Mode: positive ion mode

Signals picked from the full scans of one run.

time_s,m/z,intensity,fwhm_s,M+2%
1046,646.619,2.6e2,17,-
1046,600.532,2.5e2,9,-
1046,699.598,2.0e2,23,-
1046,605.564,1.8e2,6,-
1047,440.373,2.9e2,7,-
1047,634.625,2.9e2,5,-
1047,551.528,2.3e2,27,-
1048,684.577,4.3e2,3,-
1048,648.636,2.5e2,39,-
1048,529.434,2.2e2,11,-
1048,628.561,2.2e2,13,-
1048,607.591,2.0e2,14,-
1048,579.558,2.0e2,6,-
1048,542.444,1.9e2,6,-
1048,587.522,1.9e2,4,-
1048,590.559,3.2e2,31,-
1048,700.611,2.2e2,9,-
1048,686.616,2.2e2,4,-
1049,640.549,3.5e2,3,-
1049,510.499,2.6e2,23,-
1049,593.569,2.2e2,7,-
1049,521.479,2.1e2,23,-
1049,642.574,2.1e2,20,-
1050,662.650,2.3e2,46,-
1050,684.584,2.8e2,2,-
1050,596.513,2.7e2,5,-
1050,598.530,2.0e2,25,-
1050,603.557,1.9e2,12,-
1050,526.435,1.8e2,15,-
1050,507.468,1.8e2,4,-
1051,518.464,2.3e2,20,-
1051,556.470,2.2e2,11,-
1051,504.450,2.0e2,13,-
1051,535.500,1.9e2,3,-
1051,464.421,1.9e2,81,-
1051,452.418,1.9e2,15,-
1051,597.516,1.9e2,5,-
1051,587.509,1.8e2,6,-
1051,618.590,3.0e2,26,-
1051,660.636,2.2e2,77,-
1051,551.523,2.1e2,10,-
1051,575.522,2.0e2,20,-
1051,584.505,1.8e2,7,-
1051,509.481,1.8e2,47,-
1052,496.485,2.3e2,7,-
1052,573.485,2.2e2,10,-
1052,558.494,2.1e2,19,-
1052,482.443,2.7e2,18,-
1052,440.367,2.5e2,9,-
1052,670.592,2.1e2,28,-
1052,513.422,2.1e2,16,-
1052,605.567,2.1e2,12,-
1052,664.667,1.8e2,10,-
1052,607.583,1.8e2,3,-
1053,532.482,2.5e2,62,-
1053,684.597,2.5e2,16,-
1053,600.537,2.4e2,4,-
1053,662.642,2.2e2,4,-
1053,548.515,3.4e2,88,-
1053,508.481,3.2e2,16,-
1053,622.620,3.0e2,47,-
1053,586.514,2.3e2,9,-
1053,496.477,2.3e2,7,-
1053,478.437,2.3e2,54,-
1053,509.473,2.1e2,8,-
1053,551.534,1.9e2,6,-
1053,633.603,1.8e2,16,-
1054,552.540,3.8e2,15,-
1054,602.554,2.5e2,4,-
1054,468.428,2.3e2,6,-
1054,531.443,2.1e2,6,-
1054,610.616,2.3e2,7,-
1054,533.480,1.8e2,57,-
1055,549.508,2.2e2,13,-
1055,572.484,3.2e2,24,-
1056,102.131,2.2e2,92,-
1056,103.960,2.5e2,16,-
1057,401.292,2.4e2,82,-
1057,624.639,1.9e2,24,-
1058,445.325,2.4e2,7,-
1058,357.267,2.1e2,46,-
1058,602.554,2.6e2,4,-
1059,656.585,2.2e2,17,-
1059,699.511,2.7e2,4,-
1060,591.552,2.0e2,4,-
1060,646.612,2.4e2,5,-
1060,478.436,1.9e2,10,-
1061,454.404,2.7e2,5,-
1061,644.602,2.0e2,14,-
1061,584.495,1.9e2,7,-
1061,664.664,1.9e2,7,-
1061,638.650,1.8e2,9,-
1062,634.621,3.0e2,8,-
1062,574.528,2.7e2,17,-
1062,542.450,2.0e2,18,-
1062,530.462,1.9e2,21,-
1062,573.510,1.8e2,5,-
1062,648.629,2.5e2,6,-
1062,646.619,2.5e2,8,-
1062,529.440,2.4e2,11,-
1062,624.631,2.3e2,7,-
1062,535.494,2.1e2,16,-
1063,579.560,2.2e2,10,-
1063,603.551,2.0e2,9,-
1063,664.655,1.9e2,7,-
1063,561.512,1.8e2,8,-
1063,610.626,1.8e2,3,-
1063,602.560,2.6e2,7,-
1063,496.477,2.3e2,4,-
1063,537.513,2.2e2,53,-
1063,662.652,2.1e2,9,-
1063,551.522,2.0e2,4,-
1063,505.449,2.0e2,17,-
1063,547.494,1.9e2,22,-
1063,452.415,1.9e2,7,-
1064,620.607,3.1e2,11,-
1064,492.452,2.2e2,23,-
1064,656.576,2.2e2,7,-
1064,480.452,2.2e2,39,-
1064,571.488,2.1e2,5,-
1064,556.467,2.0e2,5,-
1064,612.547,2.0e2,7,-
1064,676.665,2.0e2,17,-
1064,591.551,1.9e2,4,-
1064,601.524,1.9e2,5,-
1064,419.335,1.8e2,9,-
1064,421.353,1.8e2,24,-
1064,463.400,1.8e2,114,-
1064,544.482,1.8e2,5,-
1064,636.633,2.8e2,37,-
1064,540.545,2.5e2,49,-
1064,596.600,2.4e2,6,-
1064,563.520,2.3e2,6,-
1064,468.431,2.2e2,5,-
1064,549.513,2.1e2,7,-
1064,466.431,2.0e2,8,-
1064,490.435,1.9e2,31,-
1064,475.401,1.8e2,11,-
1064,605.576,1.8e2,6,-
1065,573.494,2.2e2,3,-
1065,616.580,2.2e2,6,-
1065,509.476,2.1e2,12,-
1065,593.576,1.9e2,14,-
1065,609.604,1.8e2,12,-
1065,628.563,2.2e2,11,-
1065,507.462,2.2e2,12,-
1065,533.472,2.1e2,5,-
1065,615.529,2.1e2,10,-
1065,504.450,2.1e2,9,-
1065,543.454,2.0e2,13,-
1065,642.580,2.0e2,4,-
1065,519.461,2.0e2,39,-
1065,479.433,1.9e2,20,-
1065,465.416,1.9e2,44,-
1065,517.444,1.8e2,10,-
1065,493.450,1.8e2,26,-
1065,477.417,1.8e2,26,-
1066,534.500,3.0e2,67,-
1066,577.536,2.1e2,2,-
1066,698.611,1.9e2,5,-
1066,607.590,1.8e2,7,-
1067,510.499,2.6e2,10,-
1067,591.560,1.9e2,7,-
1067,440.366,2.4e2,4,-
1067,521.479,2.2e2,9,-
1067,563.527,2.2e2,2,-
1067,491.432,1.9e2,10,-
1067,498.405,1.9e2,17,-
1067,674.649,1.8e2,23,-
1068,146.985,3.5e2,15,-
1068,410.358,2.2e2,32,-
1068,565.543,2.1e2,17,-
1068,144.984,6.0e2,15,-
1068,486.825,5.9e2,3,75
1068,527.853,4.1e2,4,-
1069,490.818,1.7e3,2,21
1069,494.813,9.1e2,2,-
1069,453.791,8.6e2,2,-
1069,336.880,7.9e2,2,-
1069,449.794,7.1e2,2,-
1069,140.999,6.8e2,2,-
1069,334.881,6.4e2,2,-
1069,139.991,5.2e2,2,-
1069,293.856,7.4e2,3,-
1069,102.511,6.6e2,2,-
1069,340.878,4.9e2,2,-
1069,112.020,4.7e2,3,-
1069,192.984,4.1e2,3,-
1069,123.962,4.1e2,2,-
1069,103.511,3.9e2,2,-
1069,152.959,3.3e2,2,-
1069,194.984,3.3e2,2,-
1069,143.967,2.8e2,3,-
1069,104.511,2.7e2,2,-
1069,107.966,2.4e2,2,-
1069,109.966,1.9e2,2,-
1070,111.020,8.3e2,3,-
1070,141.927,5.7e2,3,77
1070,285.863,3.6e2,3,-
1070,144.987,3.0e2,3,-
1071,174.961,4.9e2,3,-
1071,131.935,4.2e2,3,-
1071,133.934,2.4e2,3,-
1071,180.960,2.1e2,4,-
1073,110.021,4.9e2,15,-
1073,149.959,3.3e2,10,-
1073,151.958,2.0e2,10,-
1074,158.965,7.5e2,19,-
1074,182.988,6.5e2,12,19
1075,154.994,4.8e2,16,-
1075,128.957,2.5e2,20,-
1075,295.888,2.4e2,11,-
1075,299.901,1.9e2,7,-
1076,111.980,2.2e2,17,-
1078,258.891,4.0e2,16,-
1078,130.971,3.9e2,20,-
1078,141.958,9.8e2,35,-
1079,113.963,8.6e2,28,-
1079,287.893,5.1e2,11,-
1082,246.869,3.0e2,16,-
